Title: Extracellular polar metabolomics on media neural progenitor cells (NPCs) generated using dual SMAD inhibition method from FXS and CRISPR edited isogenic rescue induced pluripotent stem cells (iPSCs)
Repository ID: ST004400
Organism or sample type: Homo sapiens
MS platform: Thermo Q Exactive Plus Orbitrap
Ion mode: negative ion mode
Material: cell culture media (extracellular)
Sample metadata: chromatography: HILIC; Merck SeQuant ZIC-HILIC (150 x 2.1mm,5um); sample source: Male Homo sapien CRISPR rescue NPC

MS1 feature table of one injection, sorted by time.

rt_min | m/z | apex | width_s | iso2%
8.15 | 554.158 | 6.7e4 | 11 | -
8.15 | 327.180 | 6.7e4 | 14 | -
8.17 | 145.116 | 6.7e5 | 10 | -
8.17 | 100.039 | 6.6e5 | 20 | -
8.17 | 126.018 | 4.3e5 | 14 | -
8.17 | 79.956 | 3.9e5 | 14 | -
8.17 | 144.029 | 3.0e5 | 18 | -
8.17 | 229.083 | 2.4e5 | 10 | -
8.17 | 126.055 | 2.3e5 | 26 | -
8.17 | 286.060 | 2.2e5 | 11 | -
8.17 | 289.104 | 1.7e5 | 8 | -
8.17 | 173.056 | 1.7e5 | 26 | -
8.17 | 382.048 | 1.6e5 | 9 | -
8.17 | 138.055 | 1.5e5 | 17 | -
8.17 | 128.047 | 1.3e5 | 8 | -
8.17 | 103.002 | 9.1e4 | 14 | -
8.17 | 78.958 | 8.1e4 | 13 | -
8.17 | 496.166 | 7.1e4 | 8 | -
8.17 | 250.072 | 6.2e4 | 4 | -
8.18 | 315.101 | 1.6e5 | 13 | -
8.20 | 121.028 | 5.6e5 | 20 | -
8.20 | 99.055 | 2.8e5 | 18 | -
8.20 | 201.019 | 1.7e5 | 16 | -
8.20 | 228.099 | 1.2e5 | 10 | -
8.20 | 643.198 | 1.2e5 | 17 | -
8.20 | 146.024 | 1.1e5 | 6 | -
8.20 | 432.129 | 1.0e5 | 10 | -
8.20 | 332.115 | 9.6e4 | 10 | -
8.20 | 329.124 | 6.3e4 | 40 | -
8.20 | 629.220 | 5.9e4 | 16 | -
8.20 | 333.111 | 3.8e5 | 9 | -
8.20 | 230.067 | 2.1e5 | 20 | -
8.20 | 458.126 | 1.5e5 | 8 | -
8.20 | 494.168 | 9.6e4 | 11 | -
8.20 | 227.092 | 6.4e4 | 6 | -
8.22 | 495.164 | 3.5e5 | 10 | -
8.22 | 195.050 | 3.4e5 | 56 | -
8.22 | 481.165 | 3.0e5 | 17 | -
8.22 | 168.014 | 2.6e5 | 14 | -
8.22 | 133.040 | 2.2e5 | 10 | -
8.22 | 116.024 | 1.6e5 | 7 | -
8.22 | 168.066 | 1.3e5 | 6 | -
8.22 | 97.181 | 1.2e5 | 11 | -
8.22 | 72.044 | 1.1e5 | 18 | -
8.22 | 227.104 | 1.1e5 | 18 | -
8.22 | 271.004 | 1.0e5 | 7 | -
8.22 | 142.037 | 1.0e5 | 7 | -
8.22 | 94.990 | 9.8e4 | 6 | -
8.22 | 224.093 | 8.6e4 | 17 | -
8.22 | 346.056 | 7.2e4 | 21 | -
8.22 | 297.972 | 7.2e4 | 6 | -
8.22 | 95.060 | 6.9e4 | 7 | -
8.22 | 459.170 | 7.4e5 | 16 | -
8.22 | 475.147 | 2.7e5 | 17 | 4
8.22 | 628.223 | 1.0e5 | 17 | -
8.24 | 84.044 | 5.8e5 | 17 | -
8.24 | 107.024 | 5.1e5 | 31 | -
8.24 | 292.059 | 3.8e5 | 12 | -
8.24 | 108.044 | 3.3e5 | 50 | -
8.24 | 97.039 | 3.2e5 | 26 | -
8.24 | 291.131 | 2.7e5 | 6 | -
8.24 | 185.041 | 1.6e5 | 16 | -
8.24 | 313.101 | 1.4e5 | 13 | -
8.24 | 153.055 | 1.3e5 | 7 | -
8.24 | 111.044 | 1.2e5 | 7 | -
8.24 | 236.104 | 1.2e5 | 35 | -
8.24 | 314.103 | 6.3e4 | 10 | -
8.24 | 234.077 | 6.2e4 | 6 | -
8.25 | 329.087 | 1.2e5 | 17 | -
8.25 | 662.102 | 8.5e4 | 16 | -
8.25 | 329.078 | 7.6e4 | 21 | -
8.25 | 468.119 | 6.9e4 | 11 | -
8.25 | 607.228 | 6.1e4 | 10 | -
8.27 | 145.069 | 6.6e5 | 14 | -
8.27 | 145.045 | 3.2e5 | 6 | -
8.27 | 627.221 | 2.6e5 | 16 | -
8.27 | 253.083 | 1.8e5 | 23 | -
8.27 | 141.066 | 1.3e5 | 27 | -
8.27 | 181.050 | 1.3e5 | 14 | -
8.27 | 461.168 | 1.2e5 | 16 | -
8.27 | 133.059 | 1.2e5 | 6 | -
8.27 | 203.093 | 1.1e5 | 8 | -
8.27 | 142.040 | 9.3e4 | 8 | -
8.27 | 269.116 | 8.1e4 | 4 | -
8.27 | 221.066 | 7.1e4 | 4 | -
8.27 | 306.120 | 6.0e4 | 4 | -
8.27 | 315.118 | 5.9e4 | 16 | -
8.27 | 540.054 | 1.0e5 | 13 | -
8.29 | 210.078 | 2.6e5 | 30 | -
8.29 | 213.089 | 2.3e5 | 30 | -
8.29 | 164.045 | 2.1e5 | 13 | -
8.29 | 201.077 | 1.9e5 | 26 | -
8.29 | 94.976 | 1.6e5 | 10 | -
8.29 | 96.044 | 1.6e5 | 31 | -
8.29 | 321.024 | 1.5e5 | 21 | -
8.29 | 205.072 | 1.3e5 | 13 | -
8.29 | 89.013 | 1.3e5 | 11 | -
8.29 | 154.050 | 1.2e5 | 40 | -
8.29 | 171.077 | 1.2e5 | 43 | -
8.29 | 132.042 | 1.2e5 | 13 | -
8.29 | 252.100 | 9.2e4 | 20 | -
8.29 | 327.141 | 7.2e4 | 7 | -
8.29 | 258.062 | 7.0e4 | 11 | -
8.31 | 529.158 | 1.7e5 | 11 | -
8.31 | 165.066 | 1.1e5 | 27 | -
8.31 | 187.108 | 8.5e4 | 7 | -
8.31 | 167.034 | 8.0e4 | 17 | -
8.31 | 157.086 | 7.3e4 | 9 | -
8.31 | 177.066 | 6.5e4 | 6 | -
8.31 | 398.004 | 6.3e4 | 16 | -
8.31 | 273.081 | 6.2e4 | 23 | -
8.32 | 320.027 | 1.5e5 | 22 | -
8.34 | 130.040 | 6.0e5 | 16 | -
8.34 | 186.078 | 5.4e5 | 26 | -
8.34 | 311.110 | 3.3e5 | 12 | -
8.34 | 173.082 | 2.4e5 | 24 | -
8.34 | 211.072 | 1.7e5 | 33 | -
8.34 | 94.971 | 1.3e5 | 16 | -
8.34 | 158.071 | 1.2e5 | 8 | -
8.34 | 165.077 | 1.2e5 | 21 | -
8.34 | 118.021 | 1.1e5 | 27 | -
8.34 | 199.061 | 1.1e5 | 33 | -
8.34 | 164.071 | 1.0e5 | 34 | -
8.34 | 193.090 | 8.3e4 | 26 | -
8.34 | 255.099 | 1.3e5 | 16 | -
8.34 | 613.205 | 6.8e4 | 10 | -
8.36 | 136.050 | 8.0e5 | 21 | -
8.36 | 134.035 | 7.5e5 | 30 | -
8.36 | 159.067 | 6.5e5 | 30 | -
8.36 | 81.044 | 6.4e5 | 50 | -
8.36 | 123.055 | 5.9e5 | 102 | -
8.36 | 108.019 | 5.6e5 | 13 | -
8.36 | 95.024 | 5.3e5 | 14 | -
8.36 | 82.040 | 5.0e5 | 26 | -
8.36 | 272.078 | 4.7e5 | 20 | -
8.36 | 124.050 | 4.6e5 | 26 | -
8.36 | 162.066 | 4.4e5 | 28 | -
8.36 | 110.035 | 4.4e5 | 26 | -
8.36 | 146.071 | 3.0e5 | 19 | -
8.36 | 99.019 | 2.9e5 | 30 | -
8.36 | 135.030 | 2.4e5 | 9 | -
8.36 | 238.072 | 2.2e5 | 17 | -
8.36 | 188.056 | 2.1e5 | 21 | -
8.36 | 161.082 | 2.1e5 | 16 | -
8.36 | 166.061 | 1.9e5 | 23 | -
8.36 | 111.055 | 1.9e5 | 33 | -
8.36 | 96.055 | 1.7e5 | 27 | -
8.36 | 579.208 | 1.6e5 | 16 | -
8.36 | 176.057 | 1.4e5 | 23 | -
8.36 | 243.100 | 1.0e5 | 27 | -
8.36 | 176.046 | 1.0e5 | 16 | -
8.36 | 138.019 | 9.6e4 | 165 | -
8.36 | 281.108 | 5.9e4 | 24 | -
8.37 | 445.154 | 1.3e5 | 10 | -
8.38 | 299.097 | 5.3e5 | 11 | -
8.38 | 404.105 | 3.5e5 | 13 | -
8.38 | 94.976 | 1.3e5 | 9 | -
8.38 | 378.994 | 1.3e5 | 28 | -
8.38 | 259.013 | 1.2e5 | 11 | -
8.38 | 182.046 | 9.8e4 | 26 | -
8.38 | 255.070 | 8.5e4 | 29 | -
8.38 | 153.028 | 7.5e4 | 6 | -
8.38 | 467.148 | 7.2e4 | 9 | -
8.41 | 129.031 | 4.4e5 | 68 | -
8.41 | 144.056 | 2.9e5 | 27 | -
8.41 | 184.062 | 2.8e5 | 33 | -
8.41 | 185.046 | 1.1e5 | 19 | -
8.41 | 94.991 | 1.1e5 | 14 | -
8.41 | 240.089 | 9.2e4 | 30 | -
8.41 | 185.111 | 8.4e4 | 57 | -
8.41 | 257.116 | 7.9e4 | 14 | -
8.41 | 215.056 | 7.7e4 | 9 | -
8.41 | 251.105 | 6.8e4 | 23 | -
8.41 | 397.004 | 2.3e5 | 24 | -
8.43 | 172.062 | 3.5e5 | 30 | -
8.43 | 305.012 | 3.3e5 | 11 | -
8.43 | 496.179 | 2.3e5 | 13 | 5
8.43 | 103.998 | 1.3e5 | 80 | -
8.43 | 470.152 | 1.1e5 | 11 | -
8.43 | 343.114 | 1.0e5 | 16 | -
8.43 | 382.989 | 8.6e4 | 13 | -
8.43 | 150.055 | 8.4e4 | 21 | -
8.43 | 156.066 | 8.1e4 | 42 | -
8.43 | 187.097 | 7.6e4 | 11 | -
8.43 | 154.086 | 6.6e4 | 11 | -
8.46 | 200.056 | 5.1e5 | 37 | -
8.46 | 120.065 | 3.7e5 | 23 | -
8.46 | 265.083 | 1.8e5 | 12 | -
8.46 | 168.066 | 1.4e5 | 44 | -
8.46 | 138.055 | 1.2e5 | 66 | -
8.46 | 136.039 | 9.9e4 | 42 | -
8.46 | 188.093 | 8.9e4 | 9 | -
8.46 | 285.082 | 8.5e4 | 10 | -
8.46 | 192.066 | 8.3e4 | 23 | -
8.46 | 534.204 | 8.9e4 | 13 | -
8.48 | 90.970 | 3.6e5 | 24 | -
8.48 | 150.041 | 9.5e4 | 109 | -
8.48 | 134.041 | 8.8e4 | 17 | -
8.50 | 212.056 | 7.3e5 | 20 | -
8.50 | 209.934 | 9.0e4 | 10 | -
